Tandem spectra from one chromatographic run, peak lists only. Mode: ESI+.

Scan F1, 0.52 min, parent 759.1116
{"moz": [622.0272,138.0914,121.0640,623.0292,540.0032,290.0085,493.2950,455.9884,290.9276,188.0097,624.0370,494.0067,617.7764,622.1332,145.0147,298.0417,300.8124,434.9378,139.0955,254.9595,477.9940,353.9478],
 "y": [9999,3122,1957,1597,568,352,352,345,331,266,259,252,237,237,230,230,230,230,223,223,216,209]}

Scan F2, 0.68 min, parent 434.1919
{"moz": [434.1883,201.0668,323.1483,133.1074,374.1894,198.1533,88.0423,232.1123,414.0125,170.0979,118.9977,233.0241,262.1348,126.0769,356.4196,113.0327,122.0583,334.9758,236.0563,297.9889,303.1553,350.0688],
 "y": [9999,1395,1329,1295,1295,1229,1196,1196,1163,1096,1030,1030,997,930,930,864,864,864,831,831,797,797]}

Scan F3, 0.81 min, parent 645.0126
{"moz": [645.0173,426.9596,397.1429,547.9601,536.0831,643.0474,390.0197,574.8814,541.9137,581.3919,173.0708,377.7858,618.8126,393.9684,602.0267,641.4992,540.9072],
 "y": [9999,7146,6667,5082,4764,4285,4128,4128,3969,3969,3811,3652,3493,3175,3175,3016,2859]}

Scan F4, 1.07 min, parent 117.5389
{"moz": [114.9833,113.0395],
 "y": [9999,7895]}

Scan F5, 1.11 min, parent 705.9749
{"moz": [644.0152,645.0140,631.5140,339.2126,443.2532,685.2154,221.9284,622.9135,307.0465,646.0344,392.7979,217.1105,404.8365,573.9093,588.8610,656.6488,583.0270,473.3753,617.9802,312.8342,524.9235,529.5255],
 "y": [9999,3012,1644,1267,1164,1130,993,959,925,925,890,856,856,822,822,822,788,753,753,719,719,719]}

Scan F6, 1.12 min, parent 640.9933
{"moz": [491.3449,640.9977,372.9140,501.1020,583.4435,602.0469,396.9936,555.9079,567.2012,611.2969,265.9441,581.4744,253.0851,537.0350,312.8394,394.8229,399.2725,460.9904,559.6716,582.9898,323.9521,346.9834],
 "y": [9999,6469,6274,6274,6078,5883,5688,5688,5488,5488,5292,5292,4509,4509,4118,4118,4118,3921,3725,3725,3530,3530]}

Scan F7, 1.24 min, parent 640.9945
{"moz": [435.9533,454.0979,539.9579,581.1857,328.8817,373.9699,562.0103,314.8849,369.9701,339.0222,407.9465,556.9233,263.9493,332.9321,384.7472,528.9402,229.9515,556.7627,416.9609,492.8416],
 "y": [9999,7450,7255,7255,5688,5688,5488,4902,4902,4707,4707,4314,3921,3921,3921,3921,3725,3725,3530,3332]}

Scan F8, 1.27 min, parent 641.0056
{"moz": [641.0090,538.0001,591.1169,246.9252,510.5720,553.1646,364.4374,373.2628,590.9606,550.9333,414.9598,527.7502,540.0137,289.0877,367.2394,564.6614,579.9489,442.0498],
 "y": [9999,5873,5556,5395,5239,5078,4919,4443,4284,4126,3808,3650,3174,3015,3015,2856,2697,2539]}

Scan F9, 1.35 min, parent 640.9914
{"moz": [455.9728,388.9816,348.0169,610.4095,505.8019,581.9501,637.9512,404.9269,223.8600,537.9976,555.9403,347.1310,610.8889,430.0209,490.8229,541.0410,325.1185,594.8087,480.9645,404.0918,582.0176,542.9080],
 "y": [9999,8075,7690,6728,5576,5190,5190,5000,4614,4614,4614,4423,4423,4231,4231,4231,4038,4038,3654,3462,3462,3269]}

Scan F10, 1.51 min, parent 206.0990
{"moz": [188.0700,146.0592,118.0652,144.0831,189.0733,159.0934,142.0666,132.0787,170.0606,115.0526,128.0538,171.0621,143.0754,132.0457,145.0627,206.0972,130.0691,117.0539],
 "y": [9999,4074,1472,1360,1149,950,727,578,522,391,391,304,292,267,242,236,211,205]}

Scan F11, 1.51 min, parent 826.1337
{"moz": [622.0338,623.0256,188.0734,205.0921,292.8873,189.0714,552.0571,477.9825,411.1231,269.9488,405.4668,494.2255,540.0167,646.6254,739.9258,524.5312,450.3897,373.9600,440.4541,600.1832,267.9342,598.8359],
 "y": [9999,2778,1929,1797,1405,1340,1078,980,948,882,882,850,850,850,817,784,751,719,719,719,686,686]}

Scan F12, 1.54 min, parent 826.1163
{"moz": [622.0273,188.0684,540.0070,746.8904,769.7708,351.9523,517.9516,643.9551,245.9940,168.0596,206.0854,504.1213,189.0775,205.0994,327.9651,455.9950,532.8082,443.5021,539.9489,621.9371,558.1137,713.9622],
 "y": [9999,1597,1086,909,754,710,665,665,599,554,554,554,532,532,532,532,510,488,488,488,466,466]}

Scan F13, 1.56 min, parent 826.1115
{"moz": [622.0302,188.0690,205.0923,623.0323,540.0042,655.3940,619.3614,187.0793,329.9507,209.9526,607.9106,657.3643,669.8754,423.8127,476.0092,273.0173,639.3075,624.2394,710.0248,720.9803,132.0862,245.9326],
 "y": [9999,2593,2417,904,707,707,688,668,648,609,589,570,550,530,530,511,511,491,491,471,432,432]}

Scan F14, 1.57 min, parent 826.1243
{"moz": [622.0294,188.0705,205.0955,623.0098,146.0606,477.9857,644.0117,205.0715,227.0820,413.9975,376.9261,332.9474,578.9691,800.0409,678.9264,288.9340,313.0405,621.9489,386.0608,206.1003,503.2913,232.9316],
 "y": [9999,4245,3847,1387,1265,953,832,815,676,641,572,520,520,520,503,485,485,485,468,451,451,433]}

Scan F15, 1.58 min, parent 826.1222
{"moz": [622.0297,205.0981,623.0273,540.0111,621.9635,624.0341,188.0689,249.0715,291.9446,312.8542,786.9261,258.9322,475.9931,558.0269,322.3956,539.4870,188.0453,247.9317,204.0874,332.9403,477.9976,588.9803],
 "y": [9999,2705,2624,1142,1122,942,862,801,721,721,721,701,701,681,621,621,601,581,561,561,561,561]}

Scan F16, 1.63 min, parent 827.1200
{"moz": [622.0331,205.1002,623.0386,188.0745,146.0594,539.9828,624.0273,170.0574,183.9592,644.0161,558.0102,393.9686,638.8362,272.9438,477.9865,416.9721,209.0769,333.9162,421.9254,636.1218,372.9560,459.0247],
 "y": [9999,3527,2925,2132,1642,1170,887,849,736,736,717,698,698,660,585,547,528,490,472,472,453,453]}

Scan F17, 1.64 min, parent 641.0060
{"moz": [602.0231,205.0732,419.9217,199.0547,333.9611,153.0535,520.0001,521.1935,536.9542,492.9009,449.1716,466.9241,345.9055,318.9059,599.9609,622.1085,189.0748,487.9160,559.8266,632.1533,305.0600,475.4702],
 "y": [9999,6479,6293,5742,5371,5185,5185,5185,5185,5000,4814,4814,4628,4443,4260,4260,4074,4074,3889,3889,3703,3703]}

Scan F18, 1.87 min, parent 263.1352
{"moz": [261.1300,263.1340,140.0156,220.0963,207.0641,86.0986,131.0687],
 "y": [9999,2812,250,250,243,229,215]}

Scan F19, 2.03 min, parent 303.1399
{"moz": [303.1407,128.0606,106.0690,280.6962,158.9255,181.8929,243.9811,286.0713,135.0671,199.1785,276.9695,246.0686,301.1531,287.1320,83.0872,217.0074,174.8749,225.0479,227.0610,261.0713,193.0421,207.0622],
 "y": [9999,1225,1196,969,854,854,826,826,798,769,769,741,741,712,684,655,627,598,598,598,570,541]}

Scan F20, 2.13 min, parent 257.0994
{"moz": [257.0969,239.1547,231.9643,89.0618,192.0688,193.0320,250.9397,156.0821,222.9388,184.9341,154.9426,167.0356,233.0678,105.0339,173.8964,251.9322,196.0757,133.0848,198.1104,154.9876,107.8962,232.7314],
 "y": [9999,2069,1008,875,849,849,849,690,690,663,637,637,637,610,610,583,557,530,530,504,478,478]}

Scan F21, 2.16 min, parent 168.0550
{"moz": [168.0544,139.0525,148.0599,147.0422,146.0402,151.0978,135.0487,143.9980,161.0094,140.0491,102.9697,84.9556,139.9819,111.0459],
 "y": [9999,2678,1174,1148,867,816,791,765,714,688,510,485,485,408]}

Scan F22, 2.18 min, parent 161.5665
{"moz": [139.0508,126.0440,148.0583,117.0370,113.0300,139.9830,125.9654,100.9919,140.0541,118.9960,145.0200,150.9855,146.0213,124.9908,117.0592],
 "y": [9999,8103,4459,2169,1657,1537,1085,904,904,783,783,783,723,693,573]}

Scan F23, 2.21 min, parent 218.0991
{"moz": [179.0567,207.0480,143.0394,161.0199,156.0670,87.0454,155.0699,170.0670,177.0521,197.0191,134.9596,218.0996,161.0482,171.0390,188.0222,116.0723,120.9858,201.1613,102.9699,177.0087,207.1917,168.9240],
 "y": [9999,9422,8461,8461,7307,7115,6730,6346,6346,6346,5769,5769,5576,5576,5576,5384,5384,5384,4615,4423,3846,3653]}

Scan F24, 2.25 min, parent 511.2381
{"moz": [511.2352,509.1650,231.1185,349.1837,124.1683,343.1222,509.0887,455.1125,88.0465,121.0769,307.2018,493.1954,147.0527,289.1549,263.0748,290.0742,373.0131,509.2375,431.0457,445.9278,362.0930,387.0346],
 "y": [9999,2438,1274,1191,1163,1163,1080,1053,997,914,914,914,859,859,831,831,803,803,776,776,748,748]}

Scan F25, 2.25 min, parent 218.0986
{"moz": [200.0973,180.0647,144.0791,170.0538,161.0641,173.0889,195.0567,84.9601,128.0703,95.0303,153.0143,109.0761,87.0462,207.0578,134.9958,152.9946,165.0527,172.9812,143.9970],
 "y": [9999,8234,6859,6663,6468,6273,6273,6078,6078,5683,5488,5292,5097,5097,4703,4507,4312,4312,3136]}

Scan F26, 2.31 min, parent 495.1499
{"moz": [495.1496,493.2254,375.1971,183.0815,493.1336,477.2643,169.0180,374.1163,213.1015,127.0499,270.1201,433.0085,81.0364,103.0417,310.1128,453.1813,493.1855,432.7545,363.1587,397.0893,122.0221,314.1076],
 "y": [9999,2098,1672,1344,1279,1147,1114,1114,1082,984,984,984,918,918,918,918,918,885,853,853,820,820]}

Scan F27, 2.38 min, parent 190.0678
{"moz": [190.0681,161.0670,168.0603,126.0435,148.0567,139.0511,145.0194,140.9855,146.0439,125.9674,121.9691,165.9921,173.0621,121.0600,116.0282,169.0038,149.0595,124.9668,181.0391,147.1450,137.9904],
 "y": [9999,3667,1288,1143,880,788,565,434,434,420,407,407,394,381,328,328,315,302,302,289,223]}

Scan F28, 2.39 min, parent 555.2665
{"moz": [555.2629,553.1912,393.2086,113.0685,552.2708,553.2680,394.1065,406.1319,119.0454,385.8727,424.7853,552.2242,215.0911,358.0460,479.3596,512.0884,521.1046,246.1001,439.1604,537.2394,302.1119,335.9658],
 "y": [9999,3349,1825,714,698,651,587,587,571,555,524,524,508,508,492,492,492,476,476,476,460,460]}

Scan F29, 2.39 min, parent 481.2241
{"moz": [481.2281,479.2363,393.2081,183.0479,461.2140,427.0654,464.2909,465.2507,361.1632,252.9986,177.0946,229.0386,315.0383,350.1872,193.0761,359.2068,241.0789,362.9699,437.0187,270.0035,89.0597,303.1114],
 "y": [9999,1328,792,769,746,723,723,723,676,652,606,606,583,583,559,559,536,536,536,513,489,489]}

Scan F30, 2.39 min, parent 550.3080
{"moz": [371.2285,550.3010,437.2316,89.0612,531.2079,372.2318,177.0734,168.0704,502.9216,171.0838,489.3418,219.1253,420.0523,142.0481,415.1900,547.1665,363.0974,136.0637,343.0383,421.0478,245.0786,304.9396],
 "y": [9999,5829,2956,2451,2085,1605,1295,1127,1099,1070,1042,986,986,958,958,958,929,901,901,901,873,817]}

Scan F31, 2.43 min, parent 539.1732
{"moz": [539.1782,419.2204,439.2348,437.2351,438.1861,247.0863,495.9580,537.1973,254.1488,256.7744,140.0670,373.0715,147.1205,269.0090,318.0444,378.4583,389.7892,495.4321,256.0635,177.1148,296.9936,343.1849],
 "y": [9999,2693,1731,1593,1126,1071,1044,1044,989,961,934,934,879,879,879,879,824,824,796,769,769,769]}

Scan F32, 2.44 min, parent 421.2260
{"moz": [421.2303,321.1252,245.1424,158.0175,401.2570,380.1270,189.1732,294.1788,181.1076,303.1493,203.0411,180.9895,358.2131,167.0229,413.6767,146.9761,236.1220,357.2357,348.1695,349.0680,317.1631,173.0953],
 "y": [9999,1215,1038,1012,987,962,886,861,835,810,785,759,759,709,709,684,684,684,633,582,557,532]}

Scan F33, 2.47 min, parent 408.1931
{"moz": [408.1900,363.1627,391.1829,275.1230,201.1252,148.9008,138.0541,227.1203,277.0981,135.0908,376.6682,401.0031,406.1749,262.1208,319.1295,366.9958,371.0995,143.1195,328.9924,139.0530,178.0737,225.0709],
 "y": [9999,1907,1472,1271,1238,1204,1137,1137,1104,1037,1037,1037,1037,1003,1003,1003,970,937,937,903,903,903]}

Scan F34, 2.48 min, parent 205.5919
{"moz": [183.0777,161.0652,139.0520,163.0261,148.0600,181.0375,145.0144,193.0720,189.0430,175.0745,156.0184,182.9990,184.0742,88.1163,157.0124,185.0797,174.0677,194.0144,147.0214,196.0565,155.0224,108.0445],
 "y": [9999,8801,3492,3267,1541,1278,1001,922,790,540,514,514,461,448,448,448,435,422,395,395,382,369]}

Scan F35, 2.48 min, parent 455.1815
{"moz": [409.1736,453.2328,435.2212,410.1789,365.1535,321.1190,411.1755,249.0596,251.0820,366.1470,277.0938,324.0977,424.1543,163.1122,165.1577,234.0729,271.1152,309.0981,363.0169,433.0584,88.1134,211.0437],
 "y": [9999,2427,1993,1523,1078,691,691,574,563,504,481,469,469,457,446,422,422,410,410,399,387,387]}

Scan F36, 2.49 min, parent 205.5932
{"moz": [183.0787,161.0655,139.0538,189.0440,145.0173,163.0269,148.0560,181.0347,191.0163,163.1220,84.9592,124.0657,119.0035,187.0277,112.9503,161.1713,124.9910,150.0327,180.9885,128.9370,120.9953,174.0736],
 "y": [9999,7294,3319,2898,2540,2378,1503,800,627,616,519,519,486,465,433,433,400,389,389,378,368,368]}

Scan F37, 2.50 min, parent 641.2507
{"moz": [371.2271,372.2298,133.0856,271.0320,156.0109,89.0602,177.1096,373.2372,221.1388,265.1602,602.0192,157.0162],
 "y": [9999,1601,1562,1065,1016,947,646,367,338,239,222,219]}

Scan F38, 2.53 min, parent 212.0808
{"moz": [212.0790,183.0768,161.0620,139.0517,126.0428,207.0418,174.0733,117.0363,145.0173,152.0615,189.0445,83.0871,195.1182,164.0296,147.0382,163.0275,126.1262,143.9950,190.0649,84.0819,189.0691,159.0500],
 "y": [9999,2036,1833,809,798,798,619,571,547,512,512,428,417,405,357,357,345,333,333,309,309,286]}

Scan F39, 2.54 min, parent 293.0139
{"moz": [293.0161,280.9189,131.0785,213.8378,140.9651,201.1190,222.0657,81.0464,206.0628,250.9371,128.1041,291.2375,229.1670,240.9908,273.1342,131.0548,145.0665,202.1084,85.0690,196.0036,177.0219,260.1706],
 "y": [9999,1693,1285,1097,1066,1066,1066,940,909,878,846,846,815,815,815,784,784,752,721,721,690,690]}

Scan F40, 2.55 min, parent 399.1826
{"moz": [103.0409,299.1612,385.2079,133.0860,89.0615,101.0934,199.0738,147.0720,163.0986,361.0965,87.0418,242.9918,300.1655,103.0783,313.1517,279.1465,125.9869,316.0410,125.0026,177.1123,248.1157,252.0917],
 "y": [9999,8505,6708,4685,4450,2624,2425,2159,2026,1993,1960,1827,1727,1462,1395,1362,1295,1229,1196,1196,1196,1196]}

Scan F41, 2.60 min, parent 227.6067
{"moz": [205.0900,161.0640,183.0783,163.0266,207.0527,181.0365,145.0178,189.0436,174.0737,139.0510,218.1005,190.0449,100.9898,225.0620,160.0845,224.9053,148.0593,189.0131,211.0488,139.1104,153.0948,224.9481],
 "y": [9999,6446,5101,3627,3362,2004,1707,1580,965,796,584,520,445,424,414,371,360,360,350,339,329,329]}

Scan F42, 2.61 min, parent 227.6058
{"moz": [205.0917,183.0778,189.0427,161.0650,207.0513,163.0277,145.0155,89.0595,126.0469,174.0742,148.0588,225.0642,152.0578,187.0272,181.0330,100.9900,160.0584,188.0818,104.0321,151.0876,119.0009,208.0565],
 "y": [9999,5678,3437,3014,2920,1617,1591,988,834,775,681,647,604,536,502,485,460,451,409,349,332,332]}

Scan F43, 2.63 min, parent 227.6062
{"moz": [205.0923,183.0796,161.0681,163.0282,207.0554,181.0375,145.0166,225.0665,189.0438,139.0502,183.0376,149.0214,146.0216,148.0546,177.0467,100.9940,190.9571,164.0315,113.0374,172.0996,147.0499,126.0436],
 "y": [9999,5617,4293,4278,3616,2626,1773,1739,1704,1164,1008,886,800,713,713,695,695,661,608,608,591,574]}

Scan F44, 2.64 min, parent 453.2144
{"moz": [451.2147,393.2091,453.2180,394.2152],
 "y": [9999,1166,856,223]}

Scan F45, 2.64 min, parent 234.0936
{"moz": [234.0933,161.0630,183.0774,145.0151,146.0473,155.0480,203.0834,174.0690,181.0646,148.0623,157.0855,207.0350,147.0403,169.0511,192.0116,168.0571,185.0803,198.1129,224.0313,139.0539,140.9495,155.9722],
 "y": [9999,3501,3088,1578,1053,938,915,892,846,801,778,755,732,641,641,595,595,595,595,526,526,503]}

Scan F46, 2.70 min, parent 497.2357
{"moz": [497.2358,495.2422,495.2991,363.1714,353.0811,387.9848,478.2758,213.0985,253.0920,110.0283,225.0910,466.2589,190.0693,191.1189,241.1090,200.1017,269.1048,301.1655,494.2343,169.1315,252.9316,313.0874],
 "y": [9999,5375,338,202,165,161,161,152,152,144,144,144,136,136,136,132,132,128,124,120,120,120]}

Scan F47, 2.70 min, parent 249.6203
{"moz": [227.1045,207.0527,205.0917,233.0692,183.0780,161.0675,174.0722,189.0423,163.0282,145.0176,196.0859,139.0529,181.0360,89.0607,225.0913,148.0538,233.0420,143.0035,237.0710,208.0617,227.0648,234.0739],
 "y": [9999,5407,5000,4369,3488,3123,3026,2493,2172,2045,1653,1624,1513,1261,1121,953,896,826,616,588,588,588]}

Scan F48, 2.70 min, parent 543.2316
{"moz": [497.2269,541.2848,498.2277,277.0912,233.0726,251.0799,145.0182,453.1788,321.1195,189.0417,391.1660,208.0626,541.2087,428.1090,303.1058,499.2639,214.0547,249.0690,221.1424,243.0228,381.1362,207.0585],
 "y": [9999,4514,3630,1474,1063,1023,842,622,501,482,482,461,461,421,401,401,391,391,381,381,381,361]}

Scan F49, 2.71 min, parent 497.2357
{"moz": [497.2342,495.2415,437.2385,305.1530,363.1653],
 "y": [9999,6762,282,237,192]}

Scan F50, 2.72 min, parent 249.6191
{"moz": [227.1045,161.0636,207.0549,163.0274,139.0522,233.0693,183.0815,205.0901,145.0164,181.0386,189.0429,208.0586,174.0737,196.0884,152.0585,225.0622,177.0407,218.0995,228.1158],
 "y": [9999,3345,3075,2921,2044,1844,1800,1637,1573,1347,1275,1085,796,687,570,560,443,389,380]}

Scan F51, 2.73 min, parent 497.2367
{"moz": [495.2410,497.2368,437.2368,438.2421,495.1667],
 "y": [9999,2590,865,256,217]}

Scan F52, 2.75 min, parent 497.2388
{"moz": [495.2409,437.2346,497.2449],
 "y": [9999,1429,773]}

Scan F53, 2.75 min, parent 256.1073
{"moz": [256.1051,235.0947,205.0900,161.0615,159.0795,189.0410,225.0669,234.1037,152.0590,148.0557,182.0679,201.0893,251.0451,125.0265,158.1131,100.9899,183.0777,224.1514,160.0524,249.0428,146.0408,174.0815],
 "y": [9999,2068,2040,1671,1473,1445,1360,1304,1274,1246,1161,1161,1133,1105,1105,1048,1048,1048,1020,1020,991,991]}

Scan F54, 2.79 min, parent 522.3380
{"moz": [503.3055,520.3328,133.0856,89.0594,504.3097,177.1119,221.1382,522.3392,505.3147,265.1634,134.0879,309.1905,87.0440,459.2809,131.0699,397.2438,90.0624],
 "y": [9999,9838,5058,4709,2400,2167,746,551,523,434,323,321,279,235,226,203,202]}

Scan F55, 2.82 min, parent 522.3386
{"moz": [503.3064,520.3331,133.0859,89.0597,177.1118,504.3094,221.1379,522.3395,505.3123,265.1641,87.0439,459.2811,134.0888,309.1911,131.0695],
 "y": [9999,9540,4909,4492,2457,2279,621,553,520,447,396,292,287,275,202]}

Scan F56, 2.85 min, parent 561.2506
{"moz": [561.2480,403.0968,545.2672,385.0782,103.0393,89.0614,440.1420,503.3128,544.3124,423.2632,125.0972,197.1289,481.2337,559.3276,417.8745,163.0833,262.0544,131.0731,189.0945,265.1703,365.1257,404.1019],
 "y": [9999,2966,1450,1385,1147,1061,1061,1039,823,779,757,736,714,693,671,649,649,627,627,627,627,627]}

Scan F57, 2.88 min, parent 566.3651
{"moz": [564.3591,547.3328,133.0858,89.0599,548.3356,177.1122,566.3662,221.1384,549.3369,265.1649,134.0891,309.1908],
 "y": [9999,6410,2688,2246,1693,1238,586,439,356,275,221,215]}

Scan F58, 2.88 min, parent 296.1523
{"moz": [296.1536,294.1468,120.0480,209.0607,120.0302,273.1288,228.1056,272.1393,274.1512,142.0394,198.1008,219.0910,129.0506,195.0614,237.0620,177.0790,133.0831,181.0433,285.7121,158.1925,207.0875,207.0606],
 "y": [9999,3872,903,774,748,710,632,632,594,581,568,568,529,516,503,464,426,426,426,413,413,400]}

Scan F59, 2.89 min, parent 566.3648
{"moz": [564.3591,547.3328,133.0857,89.0597,548.3355,177.1120,566.3653,549.3385,221.1382,265.1643,309.1908],
 "y": [9999,6015,2477,2179,1632,1255,646,440,417,234,209]}

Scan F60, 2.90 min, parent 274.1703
{"moz": [89.0597,133.0850,102.0658,124.0810,177.1107,80.0542,274.1713,211.8690,197.1226,86.0990,111.0732,88.9715,136.1082,183.9718,117.0592,179.0733,178.1133,164.9920,199.1181,211.1090,239.1479,231.1124],
 "y": [9999,9430,4065,3886,3234,2136,1721,1306,1216,1068,979,920,920,920,890,890,860,742,682,682,682,653]}

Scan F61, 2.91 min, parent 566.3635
{"moz": [564.3589,547.3327,133.0857,89.0599,548.3360,177.1121,566.3615,549.3379,221.1391,87.0445,265.1626],
 "y": [9999,6391,3476,3183,1662,1451,611,454,381,256,231]}

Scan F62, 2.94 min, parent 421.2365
{"moz": [421.2344,419.2278,321.1479,146.9812,221.0513,139.1335,322.2082,121.1035,331.2108,203.0411,214.1442,247.0642,360.0768,89.0589,254.1402,417.0799,279.9849,419.1881,240.9759,405.2177,130.0663,285.0387],
 "y": [9999,2204,1393,1064,890,870,754,735,735,677,657,638,638,619,600,600,542,522,484,484,464,464]}

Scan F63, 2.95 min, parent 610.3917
{"moz": [608.3856,591.3595,133.0859,89.0598,592.3621,177.1120,610.3919,221.1380,593.3676,87.0441],
 "y": [9999,4589,2595,2153,1178,941,759,348,241,239]}

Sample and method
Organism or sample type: Homo sapiens
Instrument: maXis
Study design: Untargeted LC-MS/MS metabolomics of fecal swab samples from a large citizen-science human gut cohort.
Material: feces
Clinical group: healthy
Extract: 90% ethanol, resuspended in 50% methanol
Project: AmericanGut3K dataset
Accession: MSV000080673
